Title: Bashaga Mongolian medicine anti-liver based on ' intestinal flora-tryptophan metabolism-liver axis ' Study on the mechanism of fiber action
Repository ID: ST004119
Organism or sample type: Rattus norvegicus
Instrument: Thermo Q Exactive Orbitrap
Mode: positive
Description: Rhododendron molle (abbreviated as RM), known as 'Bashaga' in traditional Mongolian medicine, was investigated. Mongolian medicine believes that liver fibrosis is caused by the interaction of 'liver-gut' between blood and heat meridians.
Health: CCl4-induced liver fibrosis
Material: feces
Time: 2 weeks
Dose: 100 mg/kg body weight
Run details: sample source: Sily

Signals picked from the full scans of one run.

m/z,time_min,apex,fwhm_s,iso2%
984.6822,11.00,1.0e6,13,-
695.4327,11.00,9.9e5,13,-
613.4441,11.00,9.4e5,13,-
651.4070,11.00,8.2e5,15,-
203.1795,11.00,8.0e5,11,-
371.2402,11.00,8.0e5,15,-
471.3461,11.00,7.8e5,11,-
177.1637,11.00,7.8e5,13,-
945.6109,11.00,7.0e5,13,-
128.9509,11.00,6.9e5,60,-
193.1588,11.00,6.3e5,9,-
391.2815,11.00,6.3e5,17,-
565.4091,11.00,5.6e5,9,-
445.2768,11.00,5.4e5,11,-
376.1932,11.00,5.2e5,6,-
281.2474,11.00,5.0e5,15,-
231.2108,11.00,4.8e5,13,-
515.3521,11.00,4.6e5,9,-
573.4120,11.00,4.5e5,13,-
228.2323,11.00,4.2e5,21,-
473.3085,11.00,4.2e5,19,-
205.1951,11.00,4.2e5,15,-
634.4731,11.00,4.1e5,17,-
543.3658,11.00,3.4e5,11,-
413.3039,11.00,2.5e5,9,-
603.4952,11.00,2.4e5,17,-
427.3029,11.00,2.3e5,13,-
183.9887,11.00,2.1e5,41,-
385.2925,11.00,2.0e5,15,-
326.3778,11.00,2.0e5,41,-
479.3460,11.04,2.4e6,26,-
940.6553,11.04,2.2e6,13,17
357.2997,11.04,1.7e6,9,-
481.8228,11.04,1.7e6,26,-
339.2892,11.04,1.6e6,9,-
663.4222,11.04,1.3e6,11,-
901.5849,11.04,1.2e6,21,-
543.3975,11.04,1.2e6,6,-
607.3807,11.04,1.0e6,13,-
527.3548,11.04,9.3e5,9,-
558.4008,11.04,8.4e5,11,-
513.3207,11.04,7.5e5,9,-
563.3554,11.04,5.4e5,15,-
462.2875,11.04,5.0e5,15,-
470.8317,11.04,4.8e5,21,-
514.3229,11.04,4.2e5,9,-
423.3255,11.04,3.8e5,11,-
519.3289,11.04,3.5e5,15,-
200.2219,11.04,3.4e5,47,-
644.4573,11.04,2.5e5,11,-
475.3780,11.07,1.6e6,6,-
492.4045,11.07,1.6e6,6,-
459.8093,11.07,8.4e5,13,-
457.3674,11.07,7.7e5,13,-
469.2923,11.07,6.6e5,9,-
810.5834,11.07,4.7e5,17,-
659.4486,11.07,2.6e5,28,-
167.9821,11.07,2.5e5,21,-
356.3157,11.11,2.1e6,9,-
621.4694,11.11,1.5e6,9,-
521.3844,11.11,1.1e6,11,-
413.3411,11.11,1.0e6,19,-
469.3436,11.11,3.3e5,11,-
417.3361,11.11,3.0e5,21,-
387.1986,11.11,2.0e5,13,-
499.3711,11.14,2.5e6,6,-
124.0871,11.14,2.5e6,62,-
319.2629,11.14,1.6e6,13,-
383.3128,11.14,8.2e5,9,-
364.3054,11.14,6.6e5,6,-
369.2608,11.14,6.2e5,13,-
484.3006,11.14,4.7e5,39,-
347.2788,11.14,2.8e5,13,-
479.8347,11.18,2.1e6,6,-
809.5809,11.18,1.5e6,21,-
386.3626,11.18,8.3e5,13,-
443.2978,11.18,2.4e5,15,-
676.4988,11.22,2.6e6,21,11
455.3464,11.22,1.9e6,17,-
457.8225,11.22,1.9e6,8,-
892.6555,11.22,1.8e6,8,-
813.5320,11.22,1.2e6,21,-
857.5580,11.22,1.2e6,21,-
725.4799,11.22,1.2e6,13,-
769.5060,11.22,1.0e6,19,-
135.1168,11.22,1.0e6,11,-
191.1793,11.22,6.8e5,11,-
936.6818,11.22,6.7e5,9,-
592.5269,11.22,6.2e5,21,-
483.3450,11.22,6.0e5,26,-
600.4151,11.22,5.4e5,11,-
693.4753,11.22,2.5e5,26,-
570.5451,11.25,1.2e6,24,-
445.3679,11.25,9.3e5,24,-
681.4540,11.25,9.2e5,11,-
149.1325,11.25,9.0e5,8,-
163.1481,11.25,8.6e5,11,-
177.1637,11.25,7.6e5,8,-
575.4667,11.25,7.5e5,34,-
241.2160,11.25,7.4e5,6,-
